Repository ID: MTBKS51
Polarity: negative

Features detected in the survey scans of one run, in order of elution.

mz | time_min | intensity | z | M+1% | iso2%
184.861 | 15.51 | 2.0e1 | - | - | -
341.720 | 15.51 | 1.1e1 | - | - | -
627.439 | 15.53 | 3.2e1 | 1 | 38 | -
308.748 | 15.53 | 2.5e1 | - | - | -
270.863 | 15.53 | 1.1e1 | - | - | -
383.711 | 15.54 | 1.4e1 | - | - | -
421.220 | 15.54 | 1.1e1 | - | - | -
487.620 | 15.54 | 1.1e1 | - | - | -
274.789 | 15.55 | 4.1e1 | - | - | -
293.182 | 15.55 | 2.6e1 | - | - | -
374.724 | 15.55 | 1.8e1 | - | - | -
114.935 | 15.56 | 4.3e1 | - | - | -
705.452 | 15.56 | 2.6e1 | 1 | 62 | -
399.699 | 15.56 | 1.2e1 | - | - | -
628.434 | 15.58 | 2.0e1 | - | - | -
358.740 | 15.58 | 1.4e1 | - | - | -
123.905 | 15.58 | 9.1e0 | - | - | -
406.273 | 15.59 | 3.7e1 | - | - | -
132.872 | 15.60 | 9.1e0 | - | - | -
481.349 | 15.60 | 9.1e0 | - | - | -
308.749 | 15.61 | 2.1e1 | - | - | -
176.865 | 15.61 | 1.8e1 | - | - | -
485.279 | 15.62 | 3.0e1 | - | - | -
375.716 | 15.62 | 1.6e1 | - | - | -
283.791 | 15.63 | 2.2e1 | - | - | -
198.865 | 15.63 | 2.2e1 | - | - | -
376.720 | 15.63 | 1.5e1 | - | - | -
114.936 | 15.64 | 3.8e1 | - | - | -
183.859 | 15.64 | 1.5e1 | - | - | -
299.779 | 15.64 | 2.4e1 | - | - | -
293.181 | 15.66 | 2.7e1 | - | - | -
102.933 | 15.66 | 2.2e1 | - | - | -
208.821 | 15.67 | 2.1e1 | - | - | -
284.786 | 15.67 | 1.2e1 | - | - | -
271.783 | 15.67 | 1.0e1 | - | - | -
473.315 | 15.67 | 9.1e0 | - | - | -
713.184 | 15.68 | 2.5e1 | - | - | -
267.789 | 15.68 | 1.1e1 | - | - | -
325.185 | 15.69 | 3.9e1 | - | - | -
201.851 | 15.69 | 3.2e1 | - | - | -
308.758 | 15.69 | 2.5e1 | - | - | -
705.439 | 15.69 | 2.2e1 | - | - | -
339.202 | 15.69 | 1.1e1 | - | - | -
234.817 | 15.70 | 2.7e1 | - | - | -
215.860 | 15.70 | 1.3e1 | - | - | -
809.475 | 15.70 | 6.2e0 | - | - | -
707.475 | 15.71 | 1.0e1 | - | - | -
471.321 | 15.72 | 1.8e1 | - | - | -
174.864 | 15.73 | 3.0e1 | - | - | -
806.613 | 15.73 | 1.0e1 | - | - | -
272.793 | 15.74 | 2.1e1 | - | - | -
208.829 | 15.74 | 2.1e1 | - | - | -
485.266 | 15.74 | 1.4e1 | - | - | -
599.360 | 15.74 | 1.3e1 | - | - | -
494.098 | 15.74 | 8.1e0 | - | - | -
283.782 | 15.75 | 1.9e1 | - | - | -
487.641 | 15.75 | 1.1e1 | - | - | -
310.756 | 15.75 | 2.0e1 | - | - | -
183.854 | 15.76 | 1.8e1 | - | - | -
372.705 | 15.76 | 1.3e1 | - | - | -
201.858 | 15.77 | 3.9e1 | - | - | -
713.197 | 15.77 | 3.2e1 | - | - | -
208.825 | 15.77 | 2.1e1 | - | - | -
476.176 | 15.77 | 9.1e0 | - | - | -
926.232 | 15.78 | 1.4e1 | - | - | -
400.709 | 15.78 | 1.1e1 | - | - | -
717.581 | 15.79 | 8.1e0 | - | - | -
136.890 | 15.80 | 3.6e1 | - | - | -
308.753 | 15.80 | 2.3e1 | - | - | -
197.862 | 15.80 | 1.9e1 | - | - | -
723.554 | 15.80 | 1.2e1 | - | - | -
403.166 | 15.80 | 1.1e1 | - | - | -
531.101 | 15.81 | 1.6e1 | - | - | -
356.163 | 15.82 | 2.6e1 | - | - | -
465.339 | 15.82 | 1.6e1 | - | - | -
135.895 | 15.82 | 1.3e1 | - | - | -
409.280 | 15.84 | 2.8e1 | - | - | -
551.099 | 15.84 | 1.1e1 | - | - | -
485.291 | 15.86 | 3.9e1 | - | - | -
357.163 | 15.86 | 2.8e1 | - | - | -
202.860 | 15.86 | 2.3e1 | - | - | -
263.168 | 15.86 | 2.1e1 | - | - | -
697.499 | 15.86 | 1.2e1 | - | - | -
300.783 | 15.86 | 1.0e1 | - | - | -
287.777 | 15.86 | 7.1e0 | - | - | -
136.894 | 15.87 | 3.4e1 | - | - | -
325.191 | 15.87 | 2.3e1 | - | - | -
805.633 | 15.87 | 2.2e1 | - | - | -
374.715 | 15.87 | 2.1e1 | - | - | -
197.808 | 15.88 | 1.4e1 | - | - | -
505.194 | 15.88 | 7.1e0 | - | - | -
293.175 | 15.89 | 2.8e1 | - | - | -
234.818 | 15.91 | 2.8e1 | - | - | -
118.927 | 15.91 | 2.5e1 | - | - | -
102.935 | 15.91 | 1.9e1 | - | - | -
283.786 | 15.91 | 1.6e1 | - | - | -
222.842 | 15.91 | 1.3e1 | - | - | -
407.263 | 15.92 | 1.6e1 | - | - | -
141.929 | 15.92 | 9.1e0 | - | - | -
274.790 | 15.93 | 2.7e1 | - | - | -
713.169 | 15.93 | 2.6e1 | 1 | 50 | -
126.932 | 15.95 | 1.1e1 | - | - | -
169.875 | 15.96 | 1.5e1 | - | - | -
406.682 | 15.96 | 1.2e1 | - | - | -
692.549 | 15.97 | 1.1e1 | - | - | -
208.825 | 15.98 | 1.5e1 | - | - | -
136.895 | 16.01 | 4.2e1 | - | - | -
325.192 | 16.01 | 3.0e1 | - | - | -
234.822 | 16.02 | 3.9e1 | - | - | -
174.872 | 16.02 | 1.8e1 | - | - | -
183.856 | 16.02 | 1.7e1 | - | - | -
500.371 | 16.02 | 8.1e0 | - | - | -
714.194 | 16.02 | 1.4e1 | - | - | -
390.702 | 16.02 | 1.2e1 | - | - | -
263.166 | 16.04 | 1.9e1 | - | - | -
274.792 | 16.05 | 2.0e1 | - | - | -
272.795 | 16.06 | 1.7e1 | - | - | -
521.330 | 16.06 | 1.7e1 | - | - | -
765.592 | 16.06 | 1.2e1 | - | - | -
613.406 | 16.06 | 1.1e1 | - | - | -
172.870 | 16.08 | 1.1e1 | - | - | -
424.366 | 16.08 | 1.7e1 | - | - | -
118.923 | 16.09 | 2.6e1 | - | - | -
383.721 | 16.09 | 1.2e1 | - | - | -
118.932 | 16.10 | 1.5e1 | - | - | -
1001.267 | 16.10 | 1.5e1 | - | - | -
806.642 | 16.10 | 1.4e1 | - | - | -
123.904 | 16.10 | 9.1e0 | - | - | -
150.892 | 16.10 | 7.1e0 | - | - | -
293.180 | 16.11 | 2.4e1 | - | - | -
160.841 | 16.11 | 1.6e1 | - | - | -
486.276 | 16.11 | 9.1e0 | - | - | -
114.935 | 16.12 | 2.8e1 | - | - | -
845.628 | 16.12 | 1.0e1 | - | - | -
485.289 | 16.13 | 2.1e1 | - | - | -
174.870 | 16.13 | 1.4e1 | - | - | -
306.753 | 16.13 | 1.3e1 | - | - | -
145.923 | 16.13 | 8.0e0 | - | - | -
216.856 | 16.13 | 3.4e1 | - | - | -
162.841 | 16.13 | 1.4e1 | - | - | -
925.235 | 16.14 | 2.4e1 | - | - | -
283.783 | 16.14 | 1.1e1 | - | - | -
234.820 | 16.15 | 4.1e1 | - | - | -
467.314 | 16.15 | 3.0e1 | - | - | -
656.522 | 16.15 | 2.1e1 | - | - | -
102.931 | 16.15 | 1.5e1 | - | - | -
902.672 | 16.15 | 1.1e1 | - | - | -
137.894 | 16.15 | 5.1e0 | - | - | -
272.792 | 16.16 | 1.5e1 | - | - | -
126.929 | 16.16 | 8.1e0 | - | - | -
406.273 | 16.17 | 3.4e1 | - | - | -
218.820 | 16.17 | 2.4e1 | - | - | -
655.495 | 16.17 | 2.2e1 | - | - | -
192.834 | 16.17 | 6.9e0 | - | - | -
325.187 | 16.18 | 2.2e1 | - | - | -
571.374 | 16.18 | 7.1e0 | - | - | -
637.138 | 16.20 | 2.1e1 | - | - | -
486.299 | 16.20 | 1.0e1 | - | - | -
184.864 | 16.21 | 3.2e1 | - | - | -
845.589 | 16.21 | 1.1e1 | - | - | -
358.726 | 16.21 | 6.1e0 | - | - | -
713.175 | 16.22 | 2.9e1 | - | - | -
202.861 | 16.22 | 2.0e1 | - | - | -
195.814 | 16.22 | 1.9e1 | - | - | -
310.751 | 16.22 | 1.0e1 | - | - | -
109.940 | 16.22 | 7.1e0 | - | - | -
187.869 | 16.22 | 5.1e0 | - | - | -
691.512 | 16.23 | 2.1e1 | - | - | -
135.896 | 16.23 | 1.7e1 | - | - | -
182.995 | 16.23 | 8.1e0 | - | - | -
697.473 | 16.24 | 1.3e1 | - | - | -
706.500 | 16.24 | 1.2e1 | - | - | -
238.831 | 16.24 | 6.2e0 | - | - | -
236.820 | 16.24 | 2.3e1 | - | - | -
178.849 | 16.24 | 1.0e1 | - | - | -
499.357 | 16.24 | 1.0e1 | - | - | -
457.302 | 16.24 | 7.1e0 | - | - | -
114.937 | 16.25 | 2.5e1 | - | - | -
627.445 | 16.25 | 2.4e1 | - | - | -
272.793 | 16.25 | 1.9e1 | - | - | -
668.509 | 16.26 | 1.1e1 | - | - | -
727.487 | 16.26 | 7.1e0 | - | - | -
293.174 | 16.27 | 2.6e1 | - | - | -
102.936 | 16.27 | 2.0e1 | - | - | -
132.929 | 16.27 | 8.7e0 | - | - | -
805.622 | 16.28 | 2.4e1 | - | - | -
451.314 | 16.28 | 1.6e1 | - | - | -
926.238 | 16.29 | 2.5e1 | - | - | -
220.823 | 16.29 | 1.4e1 | - | - | -
717.557 | 16.29 | 9.1e0 | - | - | -
338.758 | 16.29 | 8.1e0 | - | - | -
263.165 | 16.29 | 2.3e1 | - | - | -
162.840 | 16.29 | 1.6e1 | - | - | -
299.765 | 16.29 | 9.2e0 | - | - | -
845.624 | 16.29 | 8.1e0 | - | - | -
137.887 | 16.29 | 6.1e0 | - | - | -
215.831 | 16.29 | 5.4e0 | - | - | -
293.181 | 16.31 | 2.6e1 | - | - | -
233.161 | 16.31 | 1.4e1 | - | - | -
453.341 | 16.32 | 2.9e1 | - | - | -
